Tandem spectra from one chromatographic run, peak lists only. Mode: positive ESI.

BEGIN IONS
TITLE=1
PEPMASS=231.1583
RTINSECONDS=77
215.125 999
149.021 535
172.985 395
149.980 149
59.060 120
215.151 115
141.057 103
149.968 85
173.089 69
158.028 65
154.974 65
144.981 63
155.108 43
END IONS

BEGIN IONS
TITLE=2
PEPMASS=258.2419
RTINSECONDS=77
215.127 999
258.245 688
149.023 510
141.052 309
172.985 303
230.246 258
231.191 228
240.244 217
98.971 179
57.074 144
230.258 117
158.105 101
214.113 88
175.036 80
173.125 79
240.223 78
163.990 77
88.113 75
END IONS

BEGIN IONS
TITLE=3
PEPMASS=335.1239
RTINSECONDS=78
301.140 999
149.023 544
335.126 377
313.145 140
205.085 110
END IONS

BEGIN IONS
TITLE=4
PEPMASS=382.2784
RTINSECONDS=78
301.141 999
335.127 541
337.215 257
149.023 212
87.045 199
382.274 197
205.082 181
115.075 177
59.051 148
337.126 116
313.146 115
337.272 107
309.224 94
365.257 82
101.061 80
231.154 79
365.216 77
277.951 67
END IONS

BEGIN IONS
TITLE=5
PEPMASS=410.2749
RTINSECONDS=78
301.144 999
335.121 504
382.277 290
382.232 254
337.204 240
382.254 223
231.156 206
337.231 132
365.206 132
205.087 124
59.055 115
279.167 100
132.136 96
365.229 88
335.248 88
313.141 85
337.140 82
382.298 80
END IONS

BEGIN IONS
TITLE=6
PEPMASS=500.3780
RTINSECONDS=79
500.380 999
440.284 652
301.145 649
426.300 539
335.123 466
483.343 409
175.133 359
59.052 340
233.174 333
382.286 283
440.325 243
409.277 239
440.303 237
410.250 226
117.094 226
382.242 224
410.317 201
291.221 194
END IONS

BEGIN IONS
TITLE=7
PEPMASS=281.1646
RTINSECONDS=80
151.028 999
150.026 868
149.023 773
207.089 137
281.167 128
206.088 57
121.025 53
262.976 47
122.033 45
END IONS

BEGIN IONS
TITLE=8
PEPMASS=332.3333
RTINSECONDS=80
151.028 999
150.026 857
149.023 591
332.328 586
207.092 204
281.161 121
240.268 110
206.089 101
149.058 100
281.099 58
262.989 58
281.178 43
END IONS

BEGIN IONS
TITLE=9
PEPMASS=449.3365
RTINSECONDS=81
332.329 999
343.173 907
332.214 544
302.144 366
59.063 265
163.073 226
449.341 225
281.161 178
343.136 128
240.272 105
149.024 93
207.089 86
343.208 85
301.133 74
343.236 69
315.127 66
315.165 56
281.198 56
END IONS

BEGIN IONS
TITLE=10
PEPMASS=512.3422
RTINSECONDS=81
512.337 999
332.334 686
343.171 633
302.144 333
327.286 303
449.356 197
332.214 156
449.299 136
449.321 122
449.225 119
163.076 116
217.148 100
327.196 89
101.062 69
449.274 67
343.203 67
115.071 60
261.104 58
END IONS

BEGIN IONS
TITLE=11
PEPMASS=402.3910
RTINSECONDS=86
402.393 999
358.367 443
149.022 408
391.283 184
167.033 70
279.160 54
341.094 35
270.315 25
391.191 22
367.279 21
358.208 18
END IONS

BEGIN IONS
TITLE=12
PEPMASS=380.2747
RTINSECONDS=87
335.125 999
102.129 622
380.273 193
251.049 81
149.021 79
335.261 55
335.223 47
195.124 46
END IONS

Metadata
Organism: Mus musculus
Material: lipid standards
Run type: standard
Method: QTOF positive mode
Project: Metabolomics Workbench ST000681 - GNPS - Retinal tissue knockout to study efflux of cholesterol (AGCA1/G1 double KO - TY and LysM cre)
